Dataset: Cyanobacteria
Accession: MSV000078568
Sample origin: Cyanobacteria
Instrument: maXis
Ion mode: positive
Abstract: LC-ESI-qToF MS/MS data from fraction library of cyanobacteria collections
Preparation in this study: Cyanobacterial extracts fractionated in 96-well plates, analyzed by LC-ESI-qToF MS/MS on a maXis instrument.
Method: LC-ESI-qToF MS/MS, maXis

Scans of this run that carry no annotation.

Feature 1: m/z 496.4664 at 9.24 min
494.563; 999 / 494.353; 113 / 494.308; 79 / 206.108; 71 / 137.052; 66 / 181.121; 65 / 493.353; 63 / 220.108; 57 / 270.170; 57 / 412.214; 57 / 183.125; 55 / 452.335; 54 / 475.339; 54 / 193.084; 53 / 198.045; 52 / 240.290; 52 / 376.273; 52 / 476.811; 52 / 253.081; 51 / 224.044; 50 / 184.063; 49 / 227.129; 49 / 463.313; 49 / 166.057; 48 / 185.126; 48 / 265.146; 48 / 365.217; 48 / 153.099; 47 / 251.123; 47 / 139.036; 46 / 181.150; 46 / 245.137; 46 / 361.173; 46 / 457.288; 46 / 294.163; 45 / 469.365; 44

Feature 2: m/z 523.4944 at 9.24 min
211.092; 999 / 521.338; 843 / 481.292; 610 / 335.256; 493 / 520.358; 448 / 313.271; 415 / 225.094; 383 / 242.162; 383 / 337.270; 383 / 267.172; 376 / 171.101; 370 / 95.088; 363 / 395.278; 363 / 221.116; 350 / 304.225; 350 / 468.279; 350 / 232.084; 344 / 457.416; 344 / 265.248; 337 / 267.131; 337 / 479.278; 337 / 288.172; 331 / 347.179; 331 / 360.376; 331 / 463.292; 324 / 158.101; 318 / 369.072; 318 / 428.417; 318 / 146.117; 312 / 175.108; 312 / 188.169; 312 / 324.184; 312 / 170.121; 305 / 315.280; 305 / 439.407; 305 / 204.061; 299

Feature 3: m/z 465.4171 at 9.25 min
432.299; 999 / 427.359; 458 / 445.362; 452 / 463.337; 409 / 391.220; 339 / 417.274; 334 / 433.295; 304 / 418.270; 285 / 462.324; 253 / 165.090; 248 / 449.340; 245 / 419.290; 237 / 152.068; 205 / 423.279; 199 / 446.363; 191 / 256.136; 183 / 463.375; 172 / 428.351; 164 / 110.104; 162 / 209.226; 162 / 150.102; 156 / 164.938; 156 / 357.791; 156 / 203.104; 151 / 401.013; 148 / 172.084; 145 / 385.240; 143 / 203.000; 140 / 204.104; 140 / 228.270; 140 / 231.129; 140 / 251.093; 140 / 201.155; 137 / 407.327; 137 / 461.982; 137 / 95.085; 135

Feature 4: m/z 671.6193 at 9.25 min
669.292; 999 / 669.424; 858 / 361.233; 840 / 625.406; 825 / 585.377; 727 / 657.442; 600 / 654.451; 586 / 668.450; 493 / 357.204; 483 / 327.223; 474 / 283.261; 422 / 419.198; 413 / 487.308; 394 / 383.243; 380 / 668.303; 375 / 505.219; 356 / 545.355; 343 / 475.265; 333 / 307.185; 328 / 363.245; 328 / 507.252; 328 / 341.195; 324 / 547.315; 324 / 375.173; 314 / 626.409; 314 / 540.355; 310 / 587.353; 310 / 205.081; 305 / 284.310; 305 / 599.682; 305 / 379.259; 295 / 553.239; 291 / 523.274; 286 / 629.401; 281 / 215.099; 272 / 232.138; 272

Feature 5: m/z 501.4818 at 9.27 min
499.347; 999 / 248.141; 644 / 313.271; 596 / 197.116; 395 / 227.125; 336 / 226.949; 312 / 246.138; 304 / 174.051; 288 / 483.366; 257 / 208.110; 233 / 279.185; 229 / 485.361; 229 / 499.288; 229 / 303.212; 225 / 181.084; 217 / 297.157; 217 / 288.226; 213 / 179.144; 205 / 142.025; 201 / 153.927; 201 / 400.287; 201 / 247.755; 197 / 482.372; 197 / 498.363; 197 / 111.077; 194 / 189.108; 194 / 257.255; 194 / 438.190; 194 / 201.157; 190 / 484.368; 190 / 165.135; 186 / 306.141; 186 / 435.324; 186 / 143.037; 182 / 192.132; 182 / 249.148; 182

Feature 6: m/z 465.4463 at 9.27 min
445.367; 999 / 463.303; 865 / 463.335; 865 / 433.298; 838 / 432.297; 818 / 124.071; 603 / 177.087; 603 / 417.270; 597 / 463.458; 476 / 133.058; 469 / 418.388; 462 / 446.366; 442 / 149.030; 436 / 308.199; 429 / 165.088; 402 / 335.651; 395 / 409.349; 382 / 427.356; 382 / 225.099; 369 / 240.077; 369 / 139.071; 355 / 305.375; 355 / 154.070; 348 / 319.226; 348 / 369.244; 348 / 135.079; 342 / 170.074; 342 / 215.137; 342 / 235.119; 342 / 236.140; 335 / 327.018; 335 / 447.364; 335 / 206.131; 328 / 207.172; 328 / 267.090; 328 / 150.136; 322

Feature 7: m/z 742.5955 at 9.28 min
682.346; 999 / 613.340; 800 / 740.387; 774 / 739.474; 761 / 425.336; 734 / 532.240; 728 / 534.246; 715 / 683.348; 668 / 656.325; 655 / 602.304; 609 / 677.446; 543 / 696.365; 516 / 357.206; 490 / 445.246; 490 / 684.348; 483 / 446.282; 463 / 533.247; 450 / 722.474; 450 / 546.256; 424 / 739.416; 410 / 371.224; 404 / 675.434; 404 / 470.273; 397 / 673.437; 397 / 674.440; 390 / 357.111; 377 / 565.310; 371 / 738.397; 371 / 600.305; 364 / 611.388; 357 / 621.502; 351 / 740.430; 344 / 298.077; 338 / 580.305; 338 / 506.257; 331 / 683.433; 331

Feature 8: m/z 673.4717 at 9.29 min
671.445; 999 / 611.263; 545 / 612.267; 293 / 515.326; 128 / 670.303; 123 / 545.308; 118 / 629.393; 111 / 589.366; 109 / 669.419; 104 / 435.235; 101 / 657.432; 98 / 587.379; 96 / 543.355; 94 / 421.214; 93 / 585.372; 93 / 670.422; 90 / 545.347; 89 / 363.249; 84 / 626.408; 84 / 625.409; 82 / 313.268; 80 / 545.359; 77 / 377.223; 74 / 613.274; 69 / 420.276; 69 / 574.335; 69 / 238.113; 68 / 389.188; 68 / 583.360; 68 / 307.115; 66 / 475.271; 65 / 547.315; 65 / 179.065; 61 / 259.103; 61 / 327.217; 61 / 247.130; 61

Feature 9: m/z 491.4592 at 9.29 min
423.339; 999 / 489.350; 688 / 451.308; 569 / 489.306; 478 / 198.081; 401 / 489.246; 359 / 168.063; 335 / 251.120; 292 / 489.381; 287 / 303.191; 263 / 346.731; 263 / 280.146; 258 / 293.173; 253 / 421.326; 253 / 474.773; 249 / 376.206; 244 / 231.114; 239 / 248.087; 239 / 287.162; 239 / 181.078; 234 / 357.276; 234 / 263.128; 229 / 319.195; 229 / 331.180; 225 / 179.143; 220 / 194.079; 220 / 283.166; 215 / 374.240; 210 / 393.155; 210 / 424.044; 210 / 435.140; 210 / 334.208; 206 / 403.319; 206 / 447.319; 206 / 201.129; 201 / 242.284; 201

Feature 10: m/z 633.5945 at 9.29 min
563.373; 999 / 631.431; 529 / 301.209; 455 / 631.446; 364 / 564.382; 276 / 293.208; 258 / 295.190; 244 / 347.210; 244 / 551.442; 244 / 341.305; 207 / 534.349; 197 / 533.386; 194 / 313.277; 187 / 318.251; 184 / 489.303; 167 / 168.094; 160 / 363.211; 157 / 342.139; 153 / 449.324; 153 / 285.243; 150 / 603.229; 145 / 491.288; 143 / 605.431; 143 / 157.101; 140 / 345.165; 140 / 335.151; 135 / 615.424; 135 / 419.235; 133 / 135.878; 130 / 319.088; 130 / 232.059; 128 / 277.225; 128 / 533.342; 128 / 601.425; 128 / 145.058; 125 / 331.188; 125

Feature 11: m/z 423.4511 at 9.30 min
287.226; 999 / 121.098; 956 / 295.187; 836 / 313.202; 804 / 135.120; 739 / 54.958; 695 / 239.208; 608 / 95.083; 597 / 331.046; 597 / 151.147; 565 / 139.110; 554 / 255.203; 554 / 370.240; 543 / 170.084; 532 / 189.024; 532 / 269.088; 521 / 341.197; 510 / 393.376; 510 / 117.069; 500 / 241.191; 500 / 103.053; 489 / 151.108; 489 / 169.066; 489 / 201.160; 489 / 309.206; 489 / 405.274; 489 / 408.367; 489 / 263.178; 478 / 97.059; 456 / 216.022; 456 / 221.154; 456 / 253.223; 456 / 257.258; 456 / 342.206; 456 / 145.100; 445 / 179.048; 445

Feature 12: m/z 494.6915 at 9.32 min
492.334; 999 / 491.331; 654 / 491.373; 439 / 452.315; 366 / 492.438; 356 / 273.158; 329 / 165.092; 314 / 248.165; 314 / 492.549; 298 / 393.317; 293 / 395.226; 282 / 354.220; 277 / 137.057; 272 / 179.048; 267 / 291.157; 267 / 305.052; 267 / 240.135; 261 / 283.233; 261 / 199.144; 251 / 242.282; 251 / 326.187; 246 / 349.226; 246 / 283.174; 240 / 319.203; 240 / 358.289; 240 / 419.303; 240 / 492.371; 240 / 212.074; 230 / 266.102; 230 / 271.312; 230 / 297.109; 230 / 327.201; 230 / 463.788; 230 / 472.214; 230 / 201.183; 225 / 303.236; 225

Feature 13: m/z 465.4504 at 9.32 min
462.351; 999 / 463.354; 826 / 432.292; 354 / 463.301; 354 / 234.144; 220 / 341.234; 209 / 447.317; 206 / 403.159; 198 / 54.961; 162 / 165.126; 154 / 109.099; 151 / 121.065; 148 / 142.961; 145 / 373.428; 145 / 396.307; 145 / 399.367; 143 / 170.077; 140 / 189.131; 140 / 215.116; 140 / 142.131; 137 / 397.306; 135 / 99.040; 129 / 177.087; 129 / 275.277; 129 / 289.281; 129 / 161.131; 126 / 392.327; 126 / 204.149; 123 / 205.194; 123 / 212.117; 123 / 232.144; 123 / 335.213; 123 / 207.139; 121 / 246.184; 121 / 313.276; 121 / 337.169; 121

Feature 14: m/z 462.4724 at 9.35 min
140.071; 999 / 168.065; 957 / 165.088; 826 / 443.354; 775 / 445.368; 714 / 444.353; 710 / 315.192; 448 / 137.062; 373 / 172.149; 369 / 460.335; 369 / 166.094; 359 / 177.087; 355 / 423.281; 345 / 263.198; 317 / 175.111; 303 / 428.359; 266 / 95.974; 261 / 419.358; 261 / 204.127; 257 / 244.977; 257 / 439.761; 257 / 192.154; 247 / 304.895; 243 / 137.130; 233 / 432.777; 233 / 259.110; 229 / 416.289; 229 / 155.149; 224 / 165.142; 224 / 288.188; 224 / 317.258; 224 / 442.717; 224 / 151.039; 219 / 176.945; 219 / 177.054; 219 / 182.079; 219

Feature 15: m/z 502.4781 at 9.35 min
483.371; 999 / 227.126; 852 / 499.303; 764 / 484.366; 546 / 245.138; 519 / 246.144; 459 / 248.143; 459 / 329.181; 459 / 500.376; 409 / 261.089; 371 / 206.069; 349 / 314.275; 311 / 367.433; 306 / 112.962; 300 / 345.187; 300 / 447.951; 300 / 485.369; 295 / 499.350; 295 / 149.135; 284 / 177.115; 284 / 249.140; 278 / 165.089; 273 / 495.730; 273 / 179.147; 267 / 125.099; 262 / 303.275; 262 / 121.061; 257 / 147.062; 257 / 249.189; 257 / 295.218; 257 / 359.148; 257 / 427.313; 257 / 177.176; 251 / 315.287; 251 / 417.345; 251 / 436.271; 251

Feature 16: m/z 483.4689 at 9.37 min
168.063; 999 / 481.303; 999 / 481.346; 668 / 152.069; 637 / 140.068; 598 / 481.554; 566 / 125.098; 511 / 427.297; 472 / 123.116; 464 / 196.033; 425 / 266.944; 409 / 325.652; 409 / 172.087; 401 / 290.050; 401 / 393.381; 393 / 245.109; 385 / 294.211; 385 / 349.223; 385 / 199.982; 370 / 481.792; 370 / 379.252; 354 / 387.839; 354 / 480.553; 354 / 177.160; 346 / 356.277; 346 / 480.425; 346 / 72.934; 338 / 123.047; 338 / 234.992; 338 / 275.271; 338 / 349.265; 338 / 386.236; 338 / 441.309; 338 / 479.854; 338 / 255.153; 330 / 481.460; 330

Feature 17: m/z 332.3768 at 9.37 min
191.132; 999 / 107.053; 929 / 185.013; 929 / 140.983; 877 / 161.023; 859 / 153.126; 841 / 158.076; 841 / 119.085; 824 / 289.143; 806 / 168.854; 789 / 250.057; 789 / 293.280; 789 / 321.212; 789 / 237.215; 754 / 243.140; 754 / 90.994; 736 / 206.875; 736 / 242.031; 736 / 317.273; 719 / 325.889; 719 / 223.097; 701 / 291.160; 701 / 302.828; 684 / 308.249; 666 / 208.918; 649 / 313.213; 649 / 231.872; 631 / 271.162; 631 / 295.190; 491

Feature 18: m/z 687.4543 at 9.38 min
685.459; 999 / 684.448; 487 / 377.308; 443 / 642.232; 433 / 641.235; 388 / 380.311; 358 / 617.431; 318 / 614.244; 303 / 622.640; 303 / 335.163; 288 / 408.320; 288 / 395.221; 278 / 447.271; 278 / 395.273; 268 / 510.139; 268 / 615.237; 268 / 188.112; 263 / 191.108; 263 / 241.059; 263 / 331.102; 263 / 669.087; 263 / 447.236; 259 / 523.359; 259 / 557.348; 259 / 250.164; 253 / 555.361; 253 / 675.600; 253 / 149.051; 249 / 274.153; 249 / 307.079; 249 / 373.283; 249 / 520.227; 249 / 149.101; 244 / 328.229; 244 / 405.265; 244 / 315.151; 234

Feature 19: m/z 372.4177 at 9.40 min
370.272; 999 / 370.357; 845 / 261.155; 333 / 327.223; 298 / 178.168; 258 / 213.101; 258 / 122.110; 248 / 201.141; 243 / 230.199; 243 / 335.287; 239 / 105.067; 234 / 123.110; 229 / 136.036; 229 / 262.214; 229 / 315.100; 224 / 254.051; 219 / 302.213; 219 / 162.136; 214 / 224.056; 214 / 235.123; 214 / 133.099; 204 / 136.120; 204 / 157.047; 204 / 226.215; 204 / 201.076; 199 / 318.206; 199 / 172.902; 194 / 205.066; 194 / 244.206; 194 / 211.862; 184 / 251.182; 184 / 159.106; 179 / 170.080; 179 / 173.130; 179 / 209.123; 179 / 222.070; 179

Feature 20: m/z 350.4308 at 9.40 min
266.255; 999 / 184.169; 943 / 170.147; 799 / 184.199; 622 / 128.051; 610 / 294.281; 599 / 333.118; 599 / 317.318; 577 / 325.182; 566 / 139.143; 555 / 260.146; 555 / 97.100; 544 / 193.196; 533 / 228.237; 533 / 308.294; 533 / 95.085; 522 / 198.177; 522 / 256.235; 510 / 309.217; 510 / 328.950; 510 / 254.241; 500 / 314.690; 500 / 348.231; 500 / 123.113; 477 / 169.105; 477 / 175.145; 477 / 348.296; 466 / 51.011; 455 / 179.176; 455 / 212.200; 455 / 252.230; 455 / 303.126; 455 / 305.337; 455 / 199.055; 422 / 225.183; 422 / 235.202; 422

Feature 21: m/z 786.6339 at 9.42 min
476.214; 999 / 700.365; 960 / 740.390; 946 / 660.329; 791 / 548.237; 756 / 658.349; 677 / 741.397; 551 / 478.211; 498 / 742.398; 483 / 618.313; 444 / 232.165; 433 / 500.261; 423 / 295.186; 419 / 570.342; 401 / 768.418; 369 / 701.351; 355 / 624.383; 347 / 504.210; 329 / 448.231; 326 / 368.212; 311 / 698.389; 311 / 659.363; 304 / 661.335; 301 / 702.359; 301 / 769.468; 301 / 743.389; 290 / 418.194; 286 / 576.266; 269 / 484.299; 261 / 651.325; 261 / 550.241; 258 / 663.327; 251 / 514.278; 247 / 585.357; 247 / 503.408; 244 / 689.368; 244

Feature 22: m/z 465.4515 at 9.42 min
463.337; 999 / 462.357; 727 / 423.322; 572 / 445.377; 483 / 403.356; 405 / 463.285; 378 / 391.232; 350 / 432.293; 333 / 239.128; 322 / 418.265; 322 / 463.441; 311 / 313.279; 305 / 428.379; 305 / 302.201; 300 / 307.211; 300 / 403.315; 300 / 123.042; 294 / 401.299; 294 / 169.061; 289 / 137.057; 283 / 447.319; 283 / 153.158; 278 / 167.046; 278 / 326.187; 278 / 395.282; 272 / 214.244; 266 / 242.287; 266 / 164.070; 255 / 263.195; 255 / 361.294; 255 / 121.104; 250 / 124.044; 250 / 135.111; 250 / 149.057; 250 / 139.110; 244 / 149.094; 244

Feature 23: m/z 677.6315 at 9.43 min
675.468; 999 / 674.441; 276 / 560.232; 226 / 532.239; 214 / 233.113; 200 / 591.259; 177 / 531.236; 172 / 674.300; 167 / 514.219; 163 / 559.232; 160 / 486.207; 158 / 675.276; 156 / 515.232; 146 / 245.111; 141 / 365.192; 141 / 513.227; 136 / 363.178; 135 / 171.111; 129 / 207.101; 122 / 460.236; 122 / 485.229; 122 / 263.130; 121 / 476.286; 121 / 505.349; 119 / 295.198; 118 / 313.272; 116 / 333.245; 116 / 593.261; 115 / 168.030; 113 / 459.267; 112 / 573.373; 110 / 632.422; 107 / 275.119; 105 / 515.290; 104 / 575.379; 104 / 657.425; 102

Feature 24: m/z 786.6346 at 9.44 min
740.386; 999 / 700.357; 985 / 660.325; 832 / 702.356; 607 / 741.388; 524 / 742.391; 346 / 701.354; 280 / 768.421; 276 / 662.326; 225 / 703.353; 223 / 661.332; 218 / 659.353; 207 / 658.340; 198 / 663.333; 185 / 618.313; 180 / 548.236; 161 / 295.177; 150 / 769.423; 143 / 477.221; 124 / 606.295; 124 / 247.132; 121 / 605.296; 118 / 549.247; 116 / 616.331; 116 / 397.207; 115 / 428.241; 113 / 604.305; 113 / 726.406; 113 / 688.352; 112 / 591.304; 110 / 743.394; 110 / 476.216; 107 / 728.393; 107 / 783.503; 107 / 510.289; 105 / 504.205; 102

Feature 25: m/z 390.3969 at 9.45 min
259.155; 999 / 301.214; 799 / 322.677; 722 / 361.778; 699 / 132.043; 677 / 348.338; 677 / 257.229; 633 / 375.305; 621 / 180.797; 599 / 219.084; 588 / 142.835; 577 / 138.096; 544 / 332.297; 533 / 344.319; 522 / 388.263; 522 / 109.099; 510 / 295.235; 500 / 320.849; 500 / 180.091; 488 / 312.322; 488 / 137.129; 477 / 231.178; 477 / 148.038; 466 / 291.196; 466 / 319.243; 466 / 344.264; 466 / 368.942; 466 / 242.247; 455 / 171.865; 444 / 197.135; 444 / 217.153; 444 / 317.244; 444 / 351.275; 444 / 212.056; 433 / 147.114; 422 / 347.080; 422

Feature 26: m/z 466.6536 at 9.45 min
464.280; 999 / 417.276; 985 / 333.303; 876 / 334.263; 821 / 446.356; 807 / 463.328; 794 / 464.330; 766 / 405.296; 752 / 105.067; 725 / 107.086; 711 / 265.220; 711 / 253.930; 698 / 241.071; 684 / 426.301; 684 / 135.121; 671 / 195.131; 671 / 233.043; 671 / 373.059; 671 / 167.142; 657 / 399.284; 657 / 411.329; 657 / 428.356; 657 / 173.132; 629 / 235.043; 629 / 305.254; 629 / 398.946; 629 / 271.204; 616 / 302.083; 616 / 95.048; 602 / 281.213; 602 / 405.372; 602 / 129.066; 588 / 333.078; 588 / 367.266; 588 / 376.207; 588 / 141.061; 575

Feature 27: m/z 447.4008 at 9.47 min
279.192; 999 / 445.356; 554 / 335.288; 528 / 135.050; 518 / 445.273; 338 / 444.357; 292 / 381.292; 284 / 445.332; 252 / 179.072; 245 / 332.297; 234 / 165.088; 232 / 219.135; 200 / 205.121; 195 / 207.101; 190 / 404.340; 187 / 378.325; 177 / 217.030; 172 / 211.063; 167 / 302.713; 167 / 151.111; 164 / 139.146; 156 / 319.187; 156 / 445.771; 154 / 334.190; 148 / 358.180; 148 / 345.161; 146 / 120.068; 143 / 284.225; 143 / 328.679; 143 / 333.179; 143 / 381.957; 143 / 278.141; 141 / 139.042; 138 / 290.090; 135 / 339.226; 135 / 365.228; 135

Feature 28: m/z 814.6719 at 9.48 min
812.439; 999 / 390.289; 626 / 465.300; 517 / 329.159; 439 / 441.289; 439 / 339.190; 385 / 155.090; 379 / 444.220; 379 / 756.449; 373 / 628.293; 349 / 524.346; 343 / 445.229; 337 / 716.392; 331 / 263.125; 319 / 504.248; 319 / 631.310; 319 / 239.097; 313 / 447.285; 313 / 301.205; 307 / 238.089; 301 / 486.279; 301 / 538.265; 301 / 170.113; 295 / 245.104; 295 / 475.138; 295 / 565.154; 295 / 398.346; 283 / 441.065; 283 / 561.346; 283 / 733.390; 283 / 483.372; 277 / 548.304; 277 / 681.477; 277 / 291.108; 271 / 333.204; 271 / 371.255; 271

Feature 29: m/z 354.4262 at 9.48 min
312.325; 999 / 282.313; 603 / 210.067; 542 / 228.104; 542 / 332.297; 525 / 331.942; 517 / 207.175; 474 / 226.950; 465 / 254.123; 465 / 320.257; 465 / 335.290; 456 / 98.977; 448 / 341.779; 439 / 288.919; 422 / 350.291; 422 / 352.361; 422 / 143.092; 413 / 223.139; 413 / 206.008; 405 / 279.224; 405 / 324.334; 405 / 124.122; 396 / 173.096; 396 / 255.289; 396 / 271.178; 388 / 294.118; 388 / 189.158; 370 / 195.120; 370 / 294.303; 370 / 309.200; 370 / 311.288; 370 / 313.283; 370 / 326.201; 370 / 253.163; 362 / 351.252; 362 / 341.275; 344

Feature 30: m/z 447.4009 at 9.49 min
444.319; 999 / 388.256; 903 / 445.323; 724 / 276.127; 621 / 332.191; 599 / 445.290; 497 / 389.258; 486 / 314.183; 443 / 331.188; 443 / 445.373; 405 / 275.159; 357 / 258.117; 340 / 275.125; 319 / 221.098; 313 / 244.977; 297 / 277.136; 297 / 313.917; 297 / 276.219; 292 / 335.285; 270 / 199.133; 265 / 246.121; 265 / 255.095; 265 / 395.262; 265 / 405.271; 265 / 427.350; 254 / 347.287; 248 / 187.144; 243 / 245.118; 243 / 413.455; 238 / 189.060; 232 / 219.196; 232 / 306.047; 232 / 405.364; 232 / 174.063; 227 / 185.053; 227 / 235.122; 227

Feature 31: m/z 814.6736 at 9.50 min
465.295; 999 / 466.303; 385 / 446.217; 349 / 131.059; 240 / 375.404; 240 / 371.182; 218 / 459.350; 214 / 427.243; 211 / 206.122; 207 / 314.143; 207 / 382.195; 203 / 426.199; 200 / 324.180; 189 / 276.206; 185 / 301.107; 185 / 594.778; 185 / 724.176; 185 / 221.012; 182 / 430.189; 182 / 745.546; 182 / 396.168; 178 / 502.293; 178 / 554.361; 178 / 171.075; 174 / 333.121; 174 / 377.169; 174 / 502.329; 174 / 459.224; 171 / 718.387; 171 / 261.222; 167 / 347.250; 167 / 508.983; 167 / 540.970; 167 / 585.273; 167 / 188.838; 163 / 463.206; 163

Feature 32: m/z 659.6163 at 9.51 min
657.429; 999 / 135.116; 324 / 559.354; 260 / 215.143; 248 / 349.196; 202 / 515.334; 202 / 611.390; 178 / 475.294; 175 / 252.141; 167 / 657.360; 167 / 313.270; 158 / 351.224; 158 / 489.259; 158 / 523.727; 158 / 615.382; 158 / 179.139; 155 / 357.231; 155 / 405.216; 155 / 248.724; 149 / 263.182; 149 / 268.129; 149 / 377.227; 149 / 303.185; 146 / 155.085; 143 / 135.037; 140 / 149.128; 140 / 169.063; 140 / 383.195; 140 / 447.270; 140 / 588.436; 140 / 626.379; 140 / 197.096; 137 / 233.106; 137 / 316.224; 137 / 178.070; 134 / 201.163; 134

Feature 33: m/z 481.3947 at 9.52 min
479.266; 999 / 479.344; 989 / 439.317; 845 / 197.118; 793 / 168.062; 772 / 291.230; 618 / 479.704; 577 / 153.170; 546 / 478.327; 546 / 295.273; 536 / 169.071; 525 / 326.251; 505 / 322.237; 484 / 184.087; 474 / 201.019; 474 / 479.311; 474 / 262.136; 464 / 279.153; 453 / 368.686; 453 / 420.139; 453 / 423.134; 453 / 255.225; 443 / 357.095; 443 / 418.333; 432 / 302.104; 422 / 399.694; 422 / 411.918; 422 / 211.107; 412 / 349.237; 412 / 390.228; 412 / 466.815; 412 / 152.103; 402 / 297.119; 402 / 242.863; 391 / 289.176; 391 / 295.177; 391

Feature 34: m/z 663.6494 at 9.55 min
661.459; 999 / 351.211; 624 / 660.448; 407 / 353.251; 279 / 349.195; 201 / 352.223; 174 / 573.384; 151 / 408.230; 135 / 309.213; 133 / 650.434; 133 / 661.263; 126 / 95.888; 117 / 271.168; 117 / 311.104; 117 / 359.227; 117 / 579.375; 117 / 223.134; 114 / 380.410; 114 / 79.103; 112 / 297.184; 112 / 311.274; 112 / 358.210; 112 / 513.185; 112 / 573.238; 112 / 574.246; 112 / 629.875; 112 / 167.076; 110 / 511.226; 110 / 328.163; 107 / 332.291; 107 / 445.271; 107 / 449.350; 107 / 535.340; 107 / 287.169; 105 / 531.315; 105 / 616.366; 105

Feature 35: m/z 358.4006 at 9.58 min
312.328; 999 / 329.253; 901 / 272.297; 818 / 246.137; 735 / 301.281; 707 / 310.193; 707 / 283.172; 680 / 323.117; 680 / 356.358; 680 / 124.068; 638 / 287.027; 624 / 329.697; 624 / 93.079; 610 / 265.255; 610 / 257.098; 596 / 340.224; 596 / 283.900; 583 / 321.262; 583 / 320.253; 569 / 328.206; 569 / 105.079; 555 / 209.081; 555 / 340.731; 527 / 315.294; 513 / 172.115; 500 / 341.208; 500 / 109.098; 486 / 356.279; 486

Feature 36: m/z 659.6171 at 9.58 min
657.436; 999 / 313.271; 497 / 215.099; 364 / 559.349; 341 / 604.373; 332 / 349.188; 327 / 281.126; 322 / 405.215; 313 / 517.369; 304 / 365.265; 295 / 340.253; 290 / 247.166; 281 / 488.959; 281 / 446.178; 276 / 178.888; 272 / 347.184; 267 / 229.124; 263 / 618.315; 263 / 54.922; 258 / 413.689; 249 / 129.054; 244 / 176.133; 244 / 288.126; 239 / 295.208; 239 / 357.697; 239 / 393.806; 239 / 317.209; 235 / 599.383; 230 / 184.023; 226 / 505.348; 226 / 165.096; 221 / 203.064; 221 / 524.387; 221 / 532.292; 221 / 620.474; 221 / 188.117; 216

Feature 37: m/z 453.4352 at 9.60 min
451.282; 999 / 451.347; 124 / 395.215; 104 / 185.086; 71 / 255.134; 65 / 435.370; 63 / 450.715; 56 / 229.134; 52 / 438.090; 52 / 396.224; 50 / 412.291; 49 / 161.126; 48 / 359.254; 48 / 450.944; 48 / 151.149; 47 / 384.194; 46 / 436.329; 46 / 439.357; 46 / 201.895; 45 / 203.107; 45 / 264.200; 45 / 295.082; 45 / 436.363; 45 / 450.344; 45 / 118.968; 45 / 260.059; 45 / 219.131; 43 / 239.055; 43 / 253.065; 43 / 395.266; 43 / 416.281; 43 / 153.912; 42 / 432.298; 42 / 195.118; 41 / 377.177; 41 / 451.383; 41

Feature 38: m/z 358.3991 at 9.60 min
142.077; 999 / 69.990; 917 / 57.966; 876 / 280.883; 835 / 265.801; 725 / 267.156; 698 / 227.150; 684 / 298.837; 684 / 95.091; 671 / 247.157; 643 / 269.866; 643 / 304.048; 643 / 129.123; 616 / 320.269; 616 / 291.132; 575 / 321.213; 575 / 356.153; 575 / 321.260; 561 / 123.097; 547 / 146.994; 547 / 356.280; 547 / 256.260; 534 / 317.248; 534 / 276.134; 520 / 356.231; 520 / 175.108; 506 / 356.340; 506 / 45.991; 493 / 105.070; 479 / 342.184; 479 / 288.923; 342

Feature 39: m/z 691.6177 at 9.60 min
688.314; 999 / 689.320; 583 / 612.270; 559 / 507.364; 429 / 508.367; 367 / 689.428; 304 / 505.344; 279 / 449.321; 244 / 611.261; 231 / 589.374; 227 / 689.470; 213 / 147.995; 206 / 649.234; 206 / 658.403; 203 / 359.209; 199 / 560.291; 192 / 602.419; 189 / 209.091; 185 / 311.250; 185 / 329.177; 185 / 193.093; 182 / 409.080; 182 / 190.137; 178 / 645.310; 178 / 132.084; 175 / 353.304; 175 / 362.173; 175 / 190.096; 171 / 237.153; 171 / 408.281; 171 / 547.348; 171 / 253.114; 168 / 313.270; 168 / 330.178; 168 / 341.209; 168 / 434.813; 168

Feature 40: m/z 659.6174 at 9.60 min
657.434; 999 / 589.280; 581 / 349.201; 332 / 591.292; 310 / 561.282; 297 / 314.271; 294 / 613.495; 224 / 405.215; 211 / 656.459; 206 / 347.182; 196 / 639.418; 186 / 519.359; 169 / 394.269; 164 / 601.279; 161 / 160.044; 158 / 331.190; 158 / 252.163; 154 / 185.094; 151 / 132.009; 148 / 408.239; 148 / 571.355; 148 / 92.933; 146 / 347.216; 146 / 274.100; 141 / 508.405; 141 / 301.220; 138 / 656.874; 138 / 149.089; 136 / 293.177; 136 / 334.307; 136 / 381.351; 136 / 383.235; 136 / 229.125; 133 / 137.092; 131 / 243.019; 131 / 367.247; 131
